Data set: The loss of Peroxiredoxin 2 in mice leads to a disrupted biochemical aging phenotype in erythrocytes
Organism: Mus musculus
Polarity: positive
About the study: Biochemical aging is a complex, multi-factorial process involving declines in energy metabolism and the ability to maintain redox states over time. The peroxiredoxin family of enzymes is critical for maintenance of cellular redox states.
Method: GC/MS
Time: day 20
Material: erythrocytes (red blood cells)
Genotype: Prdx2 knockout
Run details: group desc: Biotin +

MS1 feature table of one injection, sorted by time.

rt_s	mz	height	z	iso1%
644	72.0	1.2e5	-	-
644	115.2	1.1e5	-	-
644	133.1	1.1e5	-	-
644	228.1	1.0e5	-	-
644	201.9	8.6e4	-	-
644	155.7	8.5e4	-	-
644	57.1	7.3e4	-	-
644	140.1	5.9e4	-	-
644	112.2	7.3e4	-	-
644	206.2	6.2e4	-	-
644	205.2	5.8e4	-	-
645	669.1	7.3e4	1	20
645	76.2	6.6e4	-	-
645	96.0	7.3e4	-	-
645	193.2	6.5e4	-	-
646	206.5	1.1e5	-	-
646	221.2	2.3e5	-	-
646	341.2	8.4e4	-	-
646	503.3	8.1e4	-	-
646	222.1	6.4e4	-	-
646	220.6	9.7e4	-	-
646	355.1	8.3e4	-	-
646	205.5	6.9e4	-	-
648	190.8	6.1e4	-	-
648	191.4	6.4e4	-	-
648	209.2	8.8e4	-	-
648	96.2	7.3e4	-	-
649	208.9	6.4e4	-	-
649	76.1	6.0e4	-	-
650	95.8	9.4e4	-	-
650	206.1	8.1e4	-	-
651	282.1	6.3e4	-	-
652	132.1	6.7e4	-	-
653	117.0	6.6e4	-	-
653	206.6	1.8e5	-	-
653	148.2	9.5e4	-	-
653	205.1	6.7e4	-	-
654	280.9	6.0e4	-	-
655	191.1	6.7e4	-	-
656	208.2	1.3e5	-	-
656	299.1	8.7e4	-	-
657	74.2	6.5e4	-	-
657	146.6	9.1e4	-	-
658	148.0	9.5e4	-	-
658	96.2	5.8e4	-	-
658	149.2	1.1e5	-	-
658	206.3	9.9e4	-	-
658	205.4	7.2e4	-	-
659	77.0	8.2e4	-	-
659	204.2	1.3e5	-	-
659	191.2	9.3e4	-	-
659	190.7	6.9e4	-	-
659	205.0	8.0e4	-	-
661	95.9	6.0e4	-	-
662	281.2	1.0e5	-	-
663	148.0	8.1e4	-	-
663	69.1	6.6e4	-	-
663	93.1	6.1e4	-	-
664	206.2	7.5e4	-	-
664	77.0	7.7e4	-	-
664	299.2	7.2e4	-	-
664	209.1	1.3e5	1	17
664	133.2	1.2e5	-	-
665	74.1	6.7e4	-	-
665	221.3	1.3e5	-	-
665	221.1	1.3e5	-	-
666	133.1	7.2e4	-	-
666	96.1	7.8e4	-	-
668	267.1	6.3e4	-	-
669	299.2	7.1e4	-	-
670	93.0	6.4e4	-	-
670	96.3	6.2e4	-	-
671	146.2	6.8e4	-	-
672	133.1	8.6e4	-	-
672	205.3	6.3e4	-	-
673	72.3	7.4e4	-	-
674	191.1	6.9e4	-	-
675	96.1	6.7e4	-	-
676	206.3	7.5e4	-	-
676	145.8	6.4e4	-	-
678	191.0	1.2e5	-	-
678	209.2	8.5e4	-	-
678	146.6	8.9e4	-	-
678	73.8	6.1e4	-	-
679	95.9	7.3e4	-	-
679	206.7	2.0e5	-	-
679	217.1	6.3e4	-	-
681	144.4	6.0e4	-	-
681	115.9	1.9e5	-	-
681	311.4	8.1e4	-	-
681	357.2	7.7e4	-	-
681	143.3	7.6e4	-	-
681	81.2	6.2e4	-	-
681	69.1	2.1e5	-	-
681	115.2	1.5e5	-	-
681	56.1	1.5e5	-	-
681	133.0	1.4e5	-	-
681	71.2	1.2e5	-	-
681	146.1	9.3e4	-	-
681	269.3	9.2e4	1	28
681	97.2	8.6e4	-	-
681	70.1	8.1e4	-	-
681	61.0	7.2e4	-	-
681	54.4	7.1e4	-	-
681	285.0	6.1e4	-	-
681	116.1	2.5e5	-	-
681	57.1	2.0e5	-	-
681	128.5	1.7e5	-	-
681	72.1	1.5e5	-	-
681	67.2	1.1e5	-	-
681	76.0	1.1e5	-	-
681	201.2	9.8e4	-	-
681	83.2	8.5e4	-	-
681	96.1	7.8e4	-	-
681	300.2	6.7e4	-	-
681	98.1	6.7e4	-	-
681	59.1	6.7e4	-	-
681	193.1	6.1e4	-	-
682	149.1	6.5e4	-	-
682	148.1	9.8e4	-	-
683	299.1	1.3e5	-	-
683	191.1	7.1e4	-	-
685	149.1	6.0e4	-	-
686	149.1	5.9e4	-	-
687	193.0	5.9e4	-	-
687	281.2	1.7e5	-	-
687	355.2	1.7e5	-	-
687	356.1	1.1e5	-	-
687	222.2	9.2e4	-	-
687	221.1	2.1e5	-	-
687	148.2	7.9e4	-	-
687	282.3	6.4e4	-	-
688	72.4	1.3e5	-	-
689	74.1	8.9e4	-	-
690	299.1	1.1e5	-	-
691	205.9	7.0e4	-	-
691	67.1	6.4e4	-	-
691	72.5	8.4e4	-	-
692	305.3	2.0e5	-	-
692	217.1	1.9e5	-	-
692	191.2	1.3e5	-	-
692	77.0	9.9e4	-	-
692	318.2	9.5e4	-	-
692	265.2	6.8e4	-	-
692	221.0	6.4e4	-	-
692	218.1	8.9e4	-	-
692	280.9	8.6e4	-	-
692	204.2	8.2e4	-	-
692	314.3	6.3e4	-	-
692	221.3	5.9e4	-	-
693	193.0	7.8e4	-	-
693	72.4	8.4e4	-	-
694	206.0	7.9e4	-	-
694	204.2	8.0e4	-	-
694	193.2	8.9e4	-	-
695	221.1	6.0e4	-	-
695	96.1	6.4e4	-	-
697	146.7	1.2e5	-	-
697	77.1	1.6e5	-	-
697	78.0	1.6e5	-	-
697	69.2	1.5e5	-	-
697	70.2	1.4e5	-	-
697	134.1	1.2e5	-	-
697	105.9	9.2e4	-	-
697	132.2	9.1e4	-	-
697	129.0	7.9e4	-	-
697	106.3	7.5e4	-	-
697	83.2	6.9e4	-	-
697	120.1	6.7e4	-	-
697	67.1	5.9e4	-	-
697	102.3	5.9e4	-	-
697	119.1	1.8e5	-	-
697	79.1	1.7e5	-	-
697	65.1	1.5e5	-	-
697	56.1	1.5e5	-	-
697	85.1	1.2e5	-	-
697	117.2	1.2e5	-	-
697	89.1	1.2e5	-	-
697	273.7	1.1e5	-	-
697	72.3	1.1e5	-	-
697	103.2	1.1e5	-	-
697	118.1	1.0e5	-	-
697	97.1	5.8e4	-	-
697	217.2	9.7e4	-	-
697	76.3	6.2e4	-	-
697	209.3	5.9e4	-	-
697	357.1	5.8e4	-	-
698	281.2	1.1e5	1	28
698	148.1	7.8e4	-	-
698	190.8	6.1e4	-	-
698	74.1	8.6e4	-	-
699	193.1	7.2e4	-	-
700	74.6	1.0e5	-	-
701	206.5	7.0e4	-	-
701	78.1	6.3e4	-	-
701	147.9	6.1e4	-	-
701	96.1	7.5e4	-	-
702	72.1	7.5e4	-	-
702	314.0	6.6e4	-	-
702	283.1	5.9e4	1	30
703	72.5	1.2e5	-	-
703	221.2	1.2e5	-	-
703	206.1	9.4e4	-	-
704	300.3	6.4e4	-	-
704	283.1	6.4e4	-	-
706	211.3	7.6e4	-	-
707	208.1	1.3e5	-	-
707	75.4	7.2e4	-	-
707	133.1	9.4e4	-	-
707	93.0	7.5e4	-	-
708	146.4	6.4e4	-	-
709	72.2	8.5e4	-	-
709	283.1	6.4e4	-	-
709	298.7	1.2e5	-	-
709	74.0	7.2e4	-	-
711	209.1	9.9e4	-	-
711	281.2	1.2e5	-	-
712	206.6	2.1e5	-	-
712	191.2	8.2e4	-	-
712	282.2	6.9e4	-	-
713	298.4	6.2e4	-	-
714	205.8	6.0e4	-	-
715	96.1	8.5e4	-	-
715	190.9	9.9e4	-	-
715	314.1	1.8e5	-	-
715	59.0	6.7e4	-	-
715	146.0	6.6e4	-	-
715	294.0	6.3e4	-	-
715	369.2	2.4e5	1	24
715	387.2	2.3e5	1	37
715	225.1	2.1e5	-	-
715	243.1	1.6e5	1	23
715	253.2	1.5e5	-	-
715	285.1	1.4e5	1	24
715	77.0	1.4e5	-	-
715	227.1	1.3e5	-	-
715	132.9	1.3e5	-	-
715	72.0	1.3e5	-	-
715	341.1	1.1e5	-	-
715	208.9	9.8e4	-	-
715	296.0	8.7e4	-	-
715	385.2	8.5e4	1	40
715	217.2	8.5e4	-	-
715	193.0	8.0e4	-	-
715	204.9	7.2e4	-	-
715	134.9	7.1e4	-	-
715	294.9	6.6e4	-	-
715	283.2	6.6e4	-	-
715	130.9	6.3e4	-	-
715	223.2	6.0e4	-	-
715	55.1	6.0e4	-	-
715	195.1	5.9e4	-	-
715	269.2	5.9e4	-	-
716	267.4	6.0e4	-	-
717	57.1	1.5e5	-	-
717	257.2	7.2e4	-	-
717	129.2	7.0e4	-	-
717	71.0	6.7e4	-	-
717	69.2	6.4e4	-	-
717	56.1	2.7e5	-	-
717	55.2	8.2e4	-	-
717	128.8	6.7e4	-	-
717	97.0	6.5e4	-	-
720	281.2	2.4e5	1	26
720	295.2	8.4e4	-	-
720	431.3	6.6e4	-	-
720	221.1	1.9e5	1	22
720	429.1	1.6e5	1	35
720	301.0	1.0e5	-	-
720	341.2	7.8e4	-	-
720	191.1	1.7e5	1	17
720	133.2	1.4e5	-	-
720	342.1	1.0e5	-	-
720	226.5	6.1e4	-	-
720	59.1	5.8e4	-	-
721	227.1	1.7e5	-	-
721	211.1	1.6e5	-	-
721	315.2	1.5e5	1	32
721	243.2	8.4e4	-	-
721	217.2	8.0e4	-	-
721	255.1	7.5e4	-	-
721	343.2	7.4e4	-	-
721	212.1	7.3e4	-	-
721	242.2	6.3e4	-	-
721	387.2	6.0e4	-	-
721	317.4	6.0e4	-	-
721	228.0	5.9e4	-	-
721	72.4	1.0e5	-	-
721	72.0	9.8e4	-	-
721	205.7	6.4e4	-	-
722	206.7	1.6e5	-	-
722	206.4	1.2e5	-	-
722	79.1	1.1e5	-	-
722	337.2	1.0e5	-	-
722	93.0	9.4e4	-	-
722	80.2	6.9e4	-	-
722	150.1	6.9e4	-	-
722	149.2	6.7e4	-	-
722	95.2	1.5e5	-	-
722	67.2	1.4e5	-	-
722	81.1	1.4e5	-	-
722	54.1	8.6e4	-	-
723	146.1	7.8e4	-	-
723	55.1	2.0e5	-	-
723	339.3	1.7e5	-	-
723	96.1	1.5e5	-	-
723	69.1	1.3e5	-	-
723	133.0	8.5e4	-	-
723	76.1	7.5e4	-	-
723	56.2	6.0e4	-	-
724	74.2	1.7e5	-	-
724	145.1	1.2e5	-	-
724	116.3	1.1e5	-	-
724	132.1	1.0e5	-	-
724	83.0	1.0e5	-	-
724	68.6	8.0e4	-	-
724	221.3	7.6e4	-	-
724	68.0	7.2e4	-	-
724	222.3	6.9e4	-	-
724	82.0	6.9e4	-	-
725	55.0	1.1e5	-	-
726	191.3	6.0e4	-	-
726	280.6	6.0e4	-	-
726	192.9	5.8e4	-	-
728	209.0	9.7e4	-	-
728	145.0	1.4e5	-	-
729	133.0	1.1e5	-	-
729	93.1	6.6e4	-	-
729	297.3	6.6e4	-	-
729	130.9	6.5e4	-	-
729	116.0	1.3e5	-	-
729	69.2	1.3e5	-	-
729	117.9	1.2e5	-	-
729	130.2	1.0e5	-	-
729	144.3	9.8e4	-	-
729	340.6	9.2e4	-	-
729	95.1	8.6e4	-	-
729	193.2	8.1e4	-	-
729	56.1	8.1e4	-	-
729	97.1	7.1e4	-	-
729	81.2	6.2e4	-	-
729	104.9	5.8e4	-	-
729	74.1	2.2e5	-	-
729	131.2	1.6e5	-	-
729	57.2	1.4e5	-	-
729	67.2	1.1e5	-	-
729	128.4	1.0e5	-	-
729	71.1	7.7e4	-	-
729	83.1	7.2e4	-	-
729	281.2	1.2e5	-	-
729	68.7	6.6e4	-	-
729	127.6	6.0e4	-	-
730	96.1	7.7e4	-	-
730	191.1	1.1e5	-	-
730	148.9	6.3e4	-	-
731	146.3	1.3e5	-	-
732	206.2	8.6e4	-	-
732	221.2	6.0e4	-	-
733	72.4	1.0e5	-	-
733	96.4	8.2e4	-	-
734	209.1	9.6e4	-	-
734	148.1	6.9e4	-	-
734	221.2	7.7e4	-	-
735	95.5	7.0e4	-	-
736	131.1	6.1e4	-	-
737	190.8	6.1e4	-	-
737	341.1	6.3e4	-	-
738	133.0	7.8e4	-	-
738	77.0	9.8e4	-	-
739	93.1	9.2e4	-	-
739	66.2	8.0e4	-	-
739	282.3	5.9e4	-	-
739	96.0	6.2e4	-	-
739	149.1	6.0e4	-	-
740	145.8	6.1e4	-	-
741	206.4	1.1e5	-	-
741	96.1	8.1e4	-	-
741	72.6	1.3e5	-	-
741	204.2	9.6e4	-	-
741	205.1	7.7e4	-	-
741	149.2	6.2e4	-	-
742	95.0	5.9e4	-	-
742	146.7	1.4e5	-	-
742	191.1	9.4e4	-	-
743	206.4	1.4e5	-	-
744	193.2	6.8e4	-	-
744	280.7	6.2e4	-	-
744	134.2	1.3e5	-	-
744	106.1	1.0e5	-	-
744	65.1	8.6e4	-	-
744	135.2	6.8e4	-	-
744	83.3	6.5e4	-	-
744	120.1	6.5e4	-	-
745	71.1	2.7e5	-	-
745	104.2	2.0e5	-	-
745	119.1	1.6e5	-	-
745	133.5	1.4e5	-	-
745	69.0	1.4e5	-	-
745	77.1	1.3e5	-	-
745	85.1	1.3e5	-	-
